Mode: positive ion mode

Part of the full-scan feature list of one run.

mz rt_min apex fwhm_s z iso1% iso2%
595.599 16.40 2.8e1 3 - - -
215.126 16.40 1.9e1 3 - - -
539.538 16.40 1.6e1 4 - - -
112.521 16.40 1.3e1 10 - - -
632.605 16.41 3.4e1 5 - - -
576.550 16.41 2.8e1 7 - - -
540.549 16.41 2.7e1 2 - - -
588.542 16.41 2.5e1 6 - - -
565.547 16.41 2.3e1 5 - - -
550.531 16.41 2.9e1 7 - - -
140.999 16.41 2.0e1 7 - - -
186.979 16.41 1.5e1 3 - - -
286.909 16.41 7.1e0 5 - - -
594.602 16.42 4.4e1 5 - - -
568.579 16.42 3.5e1 3 - - -
614.541 16.42 2.6e1 3 - - -
623.614 16.42 2.4e1 4 - - -
245.884 16.42 1.4e1 7 - - -
124.089 16.42 1.3e1 7 - - -
486.506 16.42 1.0e1 7 - - -
554.562 16.43 3.8e1 9 - - -
548.513 16.43 2.7e1 9 - - -
443.337 16.43 2.0e1 11 - - -
339.344 16.43 1.7e1 7 - - -
670.602 16.43 1.5e1 3 - - -
301.146 16.43 1.1e1 4 - - -
732.723 16.43 1.0e1 3 - - -
543.466 16.43 1.0e1 4 - - -
727.547 16.43 5.1e0 3 - - -
624.641 16.44 2.2e1 3 - - -
623.631 16.44 1.4e1 5 - - -
511.486 16.44 1.2e1 5 - - -
114.016 16.44 6.1e0 3 - - -
564.538 16.45 3.7e1 8 - - -
406.335 16.45 2.8e1 8 - - -
526.537 16.45 2.1e1 3 - - -
681.686 16.45 8.2e0 5 - - -
158.966 16.45 7.9e0 3 - - -
273.174 16.46 3.1e1 4 - - -
217.108 16.46 2.4e1 6 - - -
593.573 16.46 2.3e1 4 - - -
547.484 16.46 2.2e1 3 - - -
136.024 16.46 1.6e1 6 - - -
590.566 16.46 3.7e1 6 - - -
604.577 16.46 3.5e1 8 - - -
182.193 16.46 3.3e1 5 - - -
536.523 16.46 2.5e1 8 - - -
512.515 16.46 2.1e1 6 - - -
534.489 16.46 1.9e1 5 - - -
722.604 16.46 9.1e0 5 - - -
365.103 16.46 9.0e0 5 - - -
146.981 16.47 4.5e1 7 - - -
552.549 16.47 3.5e1 8 - - -
562.533 16.47 3.2e1 8 - - -
638.213 16.47 2.3e1 7 - - -
537.527 16.47 1.7e1 4 - - -
702.676 16.47 1.5e1 5 - - -
760.785 16.47 4.1e0 5 - - -
674.651 16.48 2.3e1 4 - - -
609.606 16.48 2.1e1 5 - - -
595.589 16.48 1.9e1 3 - - -
157.088 16.48 1.5e1 6 - - -
559.501 16.48 1.5e1 5 - - -
636.639 16.49 2.7e1 3 - - -
143.961 16.49 2.4e1 14 - - -
229.140 16.49 1.9e1 5 - - -
186.983 16.49 1.6e1 5 - - -
606.591 16.50 3.7e1 5 - - -
646.623 16.50 3.1e1 12 - - -
563.529 16.50 2.3e1 8 - - -
534.505 16.50 2.1e1 5 - - -
391.296 16.50 2.0e1 5 - - -
656.625 16.50 1.6e1 10 - - -
575.533 16.50 1.4e1 3 - - -
693.686 16.50 1.3e1 8 - - -
624.205 16.51 4.1e1 10 - - -
601.539 16.51 2.0e1 7 - - -
672.637 16.51 1.7e1 7 - - -
615.136 16.51 1.6e1 4 - - -
284.295 16.51 1.0e1 6 - - -
739.659 16.51 7.1e0 3 - - -
103.958 16.52 2.5e1 9 - - -
613.190 16.52 2.3e1 8 - - -
508.495 16.52 1.7e1 5 - - -
651.654 16.52 1.5e1 5 - - -
526.423 16.52 1.2e1 4 - - -
110.019 16.52 1.1e1 4 - - -
112.517 16.52 1.0e1 4 - - -
597.600 16.52 2.2e1 3 - - -
548.513 16.52 2.2e1 3 - - -
626.200 16.52 2.2e1 6 - - -
734.739 16.52 9.1e0 6 - - -
608.599 16.53 3.3e1 8 - - -
625.208 16.53 2.5e1 9 - - -
182.967 16.53 1.6e1 7 - - -
105.956 16.53 1.4e1 6 - - -
555.579 16.53 1.3e1 6 - - -
136.022 16.54 1.6e1 2 - - -
506.473 16.54 1.3e1 5 - - -
557.466 16.54 8.7e0 4 - - -
